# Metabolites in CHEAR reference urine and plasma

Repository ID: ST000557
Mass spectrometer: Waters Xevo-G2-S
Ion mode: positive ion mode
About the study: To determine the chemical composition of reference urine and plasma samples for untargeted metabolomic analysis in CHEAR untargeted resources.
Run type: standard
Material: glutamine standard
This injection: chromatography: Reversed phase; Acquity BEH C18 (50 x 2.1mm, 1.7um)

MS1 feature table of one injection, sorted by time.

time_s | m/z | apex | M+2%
109 | 558.250 | 9.8e2 | -
109 | 773.152 | 8.2e2 | -
109 | 168.073 | 8.2e2 | -
109 | 666.606 | 8.1e2 | -
109 | 776.135 | 8.0e2 | -
109 | 672.126 | 7.9e2 | -
109 | 814.144 | 7.2e2 | -
109 | 656.110 | 6.2e2 | -
109 | 830.068 | 5.7e2 | -
109 | 785.137 | 5.7e2 | -
109 | 597.091 | 5.6e2 | -
109 | 808.134 | 4.4e2 | -
109 | 169.082 | 3.9e2 | -
109 | 909.681 | 3.5e2 | -
110 | 250.052 | 1.3e3 | -
110 | 556.046 | 1.0e3 | -
110 | 556.152 | 9.8e2 | -
110 | 784.145 | 9.2e2 | -
110 | 557.041 | 9.2e2 | -
110 | 301.539 | 8.6e2 | -
110 | 251.984 | 8.5e2 | -
110 | 312.011 | 7.9e2 | -
110 | 830.097 | 7.9e2 | -
110 | 814.111 | 5.6e2 | -
110 | 792.103 | 5.6e2 | -
110 | 658.623 | 5.2e2 | -
110 | 302.031 | 5.2e2 | -
110 | 792.179 | 4.2e2 | -
110 | 1061.166 | 3.9e2 | -
110 | 798.165 | 3.9e2 | -
110 | 815.127 | 3.6e2 | -
110 | 774.139 | 3.3e2 | -
112 | 157.083 | 9.2e2 | -
112 | 280.044 | 8.5e2 | -
113 | 557.218 | 1.5e3 | -
113 | 273.043 | 1.3e3 | -
113 | 1134.558 | 7.1e2 | -
113 | 269.995 | 6.3e2 | -
113 | 184.022 | 5.7e2 | -
113 | 291.028 | 3.8e2 | -
